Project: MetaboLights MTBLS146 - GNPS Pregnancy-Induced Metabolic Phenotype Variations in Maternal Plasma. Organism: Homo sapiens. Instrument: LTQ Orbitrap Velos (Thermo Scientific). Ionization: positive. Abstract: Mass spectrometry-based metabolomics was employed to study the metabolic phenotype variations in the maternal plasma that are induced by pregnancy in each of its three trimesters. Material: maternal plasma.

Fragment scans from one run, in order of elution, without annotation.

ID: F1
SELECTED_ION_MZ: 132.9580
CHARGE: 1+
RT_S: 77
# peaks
87.0437/11%
88.0704/6%
88.9916/100%
91.0831/4%
97.1110/5%
101.0477/12%
105.0697/14%
115.0438/12%

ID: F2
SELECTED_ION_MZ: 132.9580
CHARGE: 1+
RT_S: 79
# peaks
87.0522/9%
88.0656/7%
89.0044/100%
91.0961/4%
97.0646/5%
100.9945/10%
105.0954/11%
115.0566/11%

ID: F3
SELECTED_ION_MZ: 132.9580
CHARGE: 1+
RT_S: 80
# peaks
87.0445/13%
88.0464/8%
88.9790/100%
91.0816/4%
97.0483/4%
101.0206/11%
105.1183/13%
115.0174/12%

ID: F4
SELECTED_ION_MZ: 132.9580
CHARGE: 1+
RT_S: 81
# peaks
87.0718/10%
88.0514/7%
88.9763/100%
91.0893/4%
97.1244/5%
101.0438/10%
105.0810/14%
115.0246/13%

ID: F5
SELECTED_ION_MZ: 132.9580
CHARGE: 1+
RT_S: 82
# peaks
88.0649/7%
89.0182/100%
91.1284/4%
97.0935/6%
101.0461/11%
105.0995/12%
115.0596/13%

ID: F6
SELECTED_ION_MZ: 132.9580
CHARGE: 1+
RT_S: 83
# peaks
73.0318/3%
87.0631/12%
88.0807/7%
89.0210/100%
91.1274/4%
101.0320/9%
105.0514/13%
115.0971/13%

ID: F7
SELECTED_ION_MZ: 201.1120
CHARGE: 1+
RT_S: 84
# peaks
101.0863/4%
111.0611/25%
129.0598/91%
147.0497/7%
168.9920/13%
183.0957/100%

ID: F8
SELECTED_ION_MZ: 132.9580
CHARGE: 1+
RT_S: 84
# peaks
87.0628/9%
88.0521/8%
89.0015/100%
91.0698/3%
97.1274/5%
101.0275/11%
105.1099/12%
115.0265/15%

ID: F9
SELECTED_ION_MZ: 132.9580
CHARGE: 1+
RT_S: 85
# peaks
87.0581/11%
88.0832/7%
88.9901/100%
97.1064/5%
101.0591/12%
105.1375/12%
115.0259/13%

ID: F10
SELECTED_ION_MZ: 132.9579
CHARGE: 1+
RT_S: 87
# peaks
87.0645/13%
88.0526/9%
89.0006/100%
97.0737/7%
101.0655/10%
105.0872/12%
115.0029/12%

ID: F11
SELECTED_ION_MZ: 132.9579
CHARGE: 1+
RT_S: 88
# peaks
87.0687/12%
88.0465/8%
88.9919/100%
90.0314/3%
97.0732/6%
101.1286/10%
105.0807/15%
115.0190/13%

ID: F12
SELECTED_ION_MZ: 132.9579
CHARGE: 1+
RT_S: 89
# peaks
87.0454/12%
88.0297/9%
88.9886/100%
97.0593/6%
101.0315/53%
115.0118/15%

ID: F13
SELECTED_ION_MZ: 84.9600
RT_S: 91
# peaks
57.0853/100%
67.0862/66%
72.0055/4%

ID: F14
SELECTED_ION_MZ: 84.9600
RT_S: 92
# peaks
55.0236/6%
57.1769/100%
58.9591/6%
67.0933/38%
71.1465/25%

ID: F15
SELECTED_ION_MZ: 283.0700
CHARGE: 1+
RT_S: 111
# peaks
140.9497/4%
152.9889/46%
157.1853/4%
165.0280/3%
214.9216/16%
217.0739/15%
219.1331/12%
222.9731/6%
224.8805/9%
239.0812/100%
240.0253/4%
245.0068/7%
247.0049/8%
265.1557/4%

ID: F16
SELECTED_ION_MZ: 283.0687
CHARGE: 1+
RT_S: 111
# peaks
140.9579/5%
152.9173/34%
165.1193/4%
214.8435/12%
217.1566/13%
219.1279/10%
223.0106/6%
224.9744/8%
239.0725/100%
240.0194/6%
244.9660/7%
246.9658/6%
265.2080/4%

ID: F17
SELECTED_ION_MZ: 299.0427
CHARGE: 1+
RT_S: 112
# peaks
112.9999/10%
114.9522/6%
130.1204/5%
170.9963/6%
180.9362/39%
183.0033/8%
187.1663/5%
210.2514/3%
217.0820/10%
227.1349/5%
230.9489/100%
235.1635/14%
236.1352/8%
239.0914/42%
240.0884/14%
240.9392/32%
252.0030/4%
253.0668/7%
255.1783/5%
261.0793/36%
262.9498/52%
269.3161/6%
272.2575/5%

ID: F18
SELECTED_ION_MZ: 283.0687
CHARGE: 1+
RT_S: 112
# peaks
153.0565/35%
157.1731/4%
214.8030/7%
217.1582/15%
219.1461/16%
222.9820/3%
224.9077/5%
239.0813/100%
240.1164/4%
244.9131/3%
246.8882/5%
251.1154/3%

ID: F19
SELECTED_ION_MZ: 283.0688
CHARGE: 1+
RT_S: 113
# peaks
141.0245/4%
152.9420/39%
157.1961/3%
165.0886/6%
214.8817/9%
217.2041/19%
219.2060/12%
223.0179/8%
224.9423/6%
239.0925/100%
240.1171/5%
244.9907/6%
246.9271/8%
251.2275/5%
265.2445/7%

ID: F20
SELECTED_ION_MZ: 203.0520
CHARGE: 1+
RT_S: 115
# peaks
113.0606/5%
143.0759/100%
159.1040/11%
160.1752/8%
166.8706/4%
174.9482/17%
185.1159/29%

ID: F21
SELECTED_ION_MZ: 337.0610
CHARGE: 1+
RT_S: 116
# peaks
132.0522/8%
138.1002/7%
146.0446/5%
175.0599/24%
178.0695/5%
203.1005/100%
204.0356/71%
217.0896/69%
221.1013/13%
233.1018/21%
235.1010/3%
247.1190/97%
275.1169/8%
277.1051/3%
279.1155/65%
291.1173/12%
293.1227/13%
319.1408/3%

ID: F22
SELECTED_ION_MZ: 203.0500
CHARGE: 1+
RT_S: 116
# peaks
70.0042/8%
113.0694/7%
132.1303/5%
158.1527/100%
172.1637/53%
172.9424/5%
175.1097/5%
185.1516/37%
186.2310/13%

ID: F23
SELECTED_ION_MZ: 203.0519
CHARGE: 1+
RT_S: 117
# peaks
115.0693/15%
116.1424/46%
133.1522/33%
143.1000/12%
158.0934/60%
172.0949/100%
175.1035/5%
185.1324/16%

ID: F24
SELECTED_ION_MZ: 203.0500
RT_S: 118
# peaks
116.1469/46%
125.1636/4%
133.1390/38%
143.1496/13%
158.1644/63%
172.1358/100%
185.1529/9%

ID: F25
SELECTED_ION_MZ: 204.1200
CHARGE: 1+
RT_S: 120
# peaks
60.1003/14%
85.0647/100%
144.1583/6%
145.0579/87%

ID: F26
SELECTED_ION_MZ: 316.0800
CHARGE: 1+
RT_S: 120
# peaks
136.1548/6%
138.1518/12%
154.1168/7%
156.1122/6%
182.1257/100%
183.0917/6%
195.1092/5%
211.1189/9%
225.1618/5%
239.1470/30%
253.2034/10%
256.2420/12%
258.1574/12%
271.1816/11%

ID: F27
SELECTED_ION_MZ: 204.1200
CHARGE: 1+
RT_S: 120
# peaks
60.1003/15%
85.0544/100%
144.1807/6%
145.0746/94%

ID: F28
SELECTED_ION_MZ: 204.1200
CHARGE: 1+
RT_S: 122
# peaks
85.0502/100%
144.0971/6%
145.0537/90%

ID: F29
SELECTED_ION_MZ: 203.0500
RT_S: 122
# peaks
85.1159/4%
100.1170/86%
125.1467/74%
129.1584/5%
143.1039/89%
147.1257/3%
157.1085/9%
159.2002/9%
161.1930/13%
175.1187/20%
185.1497/100%
186.2050/13%

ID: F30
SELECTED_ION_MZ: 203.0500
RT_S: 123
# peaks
72.0698/6%
82.9575/14%
114.8854/17%
116.0332/37%
117.0321/3%
121.0838/5%
125.1490/16%
126.1400/37%
143.1224/73%
150.0956/8%
157.0394/7%
158.1615/38%
160.1689/6%
161.1650/13%
171.0478/3%
172.1651/53%
175.0711/22%
185.0782/100%
186.1496/10%

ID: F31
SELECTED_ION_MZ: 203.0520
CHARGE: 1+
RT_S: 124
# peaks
70.0862/6%
88.0399/33%
104.1152/4%
113.0445/8%
114.1309/11%
116.0730/55%
125.0990/25%
126.1287/19%
127.1277/11%
133.0479/29%
139.0730/4%
143.0355/100%
158.0881/53%
159.0041/5%
167.1489/7%
171.9981/47%
175.1019/8%
185.0716/99%
186.0612/49%

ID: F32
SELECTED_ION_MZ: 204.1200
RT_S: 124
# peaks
60.1064/15%
85.0495/100%
144.1767/8%
145.0682/88%

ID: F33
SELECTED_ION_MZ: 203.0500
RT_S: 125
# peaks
83.0270/5%
98.0477/3%
115.9902/44%
130.0811/3%
133.1354/11%
143.0796/100%
157.0268/7%
159.0843/7%
160.2044/6%
171.0738/7%
175.1018/32%
185.1377/89%

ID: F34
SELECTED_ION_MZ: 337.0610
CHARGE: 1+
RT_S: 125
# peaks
132.0474/7%
138.1007/7%
146.0636/5%
175.0676/24%
178.0540/4%
203.0807/100%
204.0316/70%
217.0604/65%
221.0751/11%
233.0927/20%
235.0738/3%
247.0941/88%
275.1196/8%
279.1269/63%
291.1278/13%
293.1439/13%

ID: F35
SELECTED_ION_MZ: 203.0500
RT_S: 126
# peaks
83.0339/9%
116.1415/41%
118.1359/6%
129.0225/4%
133.1700/25%
143.0232/100%
144.9451/4%
145.9639/6%
157.1128/8%
159.0625/11%
171.0624/5%
172.1418/53%
175.2111/10%
183.1078/4%
185.1726/84%
185.9816/13%

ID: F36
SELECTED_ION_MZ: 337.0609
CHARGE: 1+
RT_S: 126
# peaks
132.0331/8%
138.1010/7%
146.0697/4%
160.0843/3%
175.0714/25%
178.0450/5%
203.0978/100%
204.0183/71%
217.0913/66%
221.0829/12%
233.0695/19%
235.1720/4%
247.1200/91%
275.1080/7%
277.0896/3%
279.1118/65%
291.1086/12%
293.1342/12%
319.1658/3%

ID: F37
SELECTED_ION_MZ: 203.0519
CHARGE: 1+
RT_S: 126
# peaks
83.0051/8%
85.0639/6%
100.0593/49%
115.0201/7%
127.0413/5%
129.1743/7%
135.1546/5%
143.1867/70%
144.1401/7%
145.1349/6%
146.0971/5%
158.1450/50%
160.1349/10%
171.0770/19%
172.0898/58%
172.8994/5%
175.0919/43%
185.1619/100%
186.1033/19%

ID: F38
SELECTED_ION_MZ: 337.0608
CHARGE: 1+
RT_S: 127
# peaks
132.0001/6%
138.1079/7%
146.0269/4%
175.0518/23%
178.1258/4%
203.0667/100%
204.0171/72%
217.0468/65%
221.0756/12%
233.0679/21%
235.0919/3%
247.1150/98%
275.0922/7%
279.1143/64%
291.1064/13%
293.1473/13%
319.1082/3%

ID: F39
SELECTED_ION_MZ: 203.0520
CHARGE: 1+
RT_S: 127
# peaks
83.0892/9%
105.1230/9%
113.0998/3%
130.1694/9%
131.1620/14%
134.0842/6%
143.1716/71%
150.0887/4%
157.0800/10%
159.0763/8%
160.1943/6%
172.0945/86%
175.1573/7%
185.1850/100%
186.1956/15%

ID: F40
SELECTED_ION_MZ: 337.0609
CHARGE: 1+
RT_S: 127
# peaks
132.0322/8%
138.1137/7%
146.0615/5%
160.0811/3%
175.0805/22%
178.0577/4%
203.1074/100%
204.0263/70%
217.0640/69%
221.0988/12%
233.0863/18%
235.1039/3%
247.1209/89%
275.1461/7%
277.2004/3%
279.1350/64%
291.1427/13%
293.1466/11%
